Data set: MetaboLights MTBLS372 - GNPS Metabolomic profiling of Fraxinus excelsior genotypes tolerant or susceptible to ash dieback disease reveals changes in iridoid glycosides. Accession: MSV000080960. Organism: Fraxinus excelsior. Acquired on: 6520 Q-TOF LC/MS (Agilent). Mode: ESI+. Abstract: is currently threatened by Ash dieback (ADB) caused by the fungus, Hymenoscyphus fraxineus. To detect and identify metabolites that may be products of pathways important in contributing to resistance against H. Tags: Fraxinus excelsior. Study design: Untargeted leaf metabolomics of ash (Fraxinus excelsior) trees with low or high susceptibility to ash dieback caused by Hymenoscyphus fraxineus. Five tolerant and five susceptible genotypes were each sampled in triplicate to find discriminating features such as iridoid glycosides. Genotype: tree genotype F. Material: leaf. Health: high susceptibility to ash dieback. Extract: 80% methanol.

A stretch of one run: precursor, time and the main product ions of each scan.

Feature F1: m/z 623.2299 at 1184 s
323.1101 , 999
324.1127 , 188

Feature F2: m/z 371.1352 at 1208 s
165.0523 , 999
203.0510 , 560
163.0366 , 253
127.0373 , 162
145.0240 , 141
151.0352 , 122
166.0574 , 122
193.1178 , 120
195.1329 , 110
87.0401 , 93
147.0417 , 89
201.0379 , 69
81.0673 , 67
136.0506 , 59

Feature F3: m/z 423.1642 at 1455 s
165.0524 , 999
331.1163 , 260
151.0373 , 182
166.0554 , 84
332.1217 , 52
199.0952 , 40

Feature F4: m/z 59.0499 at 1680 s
59.0496 , 999
40.4938 , 141
41.0400 , 136
42.0404 , 30
40.5372 , 12
43.0171 , 12
44.0007 , 6

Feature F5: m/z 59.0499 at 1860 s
59.0497 , 999
43.0193 , 129
41.0398 , 72
42.0325 , 28
40.4943 , 26
44.3760 , 14
41.0826 , 11

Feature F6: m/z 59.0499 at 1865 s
59.0483 , 999
43.0188 , 160
41.0394 , 45
51.4831 , 34
40.4977 , 32
51.5043 , 18
43.9583 , 11

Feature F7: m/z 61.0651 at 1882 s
43.0527 , 999
40.4942 , 455
41.0374 , 294
43.0949 , 59
45.9148 , 47
48.7719 , 46

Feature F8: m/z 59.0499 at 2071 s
59.0495 , 999
41.0392 , 107
44.0205 , 84
43.0252 , 77
42.0409 , 44
43.1852 , 41
44.0648 , 21
43.3322 , 18
46.9273 , 17
44.0865 , 16
42.0974 , 16

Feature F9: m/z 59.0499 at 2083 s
59.0508 , 999
41.0381 , 139
43.0169 , 111
45.0203 , 63
44.0127 , 39
42.0311 , 26
43.0692 , 23
43.2646 , 19
51.1871 , 18
45.0413 , 17
43.9662 , 15
56.6221 , 13
43.0507 , 13
41.0794 , 13

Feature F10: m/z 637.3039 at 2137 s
581.3599 , 999
582.3646 , 328
581.2431 , 212
547.3380 , 196
489.2991 , 130
533.3213 , 130
525.1763 , 96
582.2422 , 96
475.2806 , 92
548.3385 , 88
534.3210 , 45
337.0186 , 41

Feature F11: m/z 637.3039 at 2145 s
581.3560 , 999
581.2432 , 296
582.3617 , 264
547.3391 , 172
582.2444 , 156
489.2976 , 139
533.3224 , 127
525.1815 , 90
475.2808 , 78
548.3374 , 64
621.3818 , 63
637.3109 , 62
599.4272 , 62
622.3929 , 51

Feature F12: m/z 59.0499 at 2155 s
59.0488 , 999
43.0183 , 543
41.0387 , 217
44.0197 , 56
43.0617 , 38
43.0775 , 25

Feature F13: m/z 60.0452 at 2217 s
60.0449 , 999
43.0182 , 276
43.0535 , 64
42.0420 , 62
43.4352 , 30
44.0093 , 21
58.2995 , 19
43.3518 , 19
49.9146 , 14
43.4144 , 11

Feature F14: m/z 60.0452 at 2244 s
60.0457 , 999
43.0183 , 705
43.2724 , 72
44.0130 , 42
44.0378 , 36

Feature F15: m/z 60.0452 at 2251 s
60.0451 , 999
43.0179 , 557
43.0529 , 73
44.0131 , 70
43.0751 , 39
43.0977 , 28

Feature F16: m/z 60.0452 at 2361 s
60.0456 , 999
43.0186 , 881
44.0190 , 98
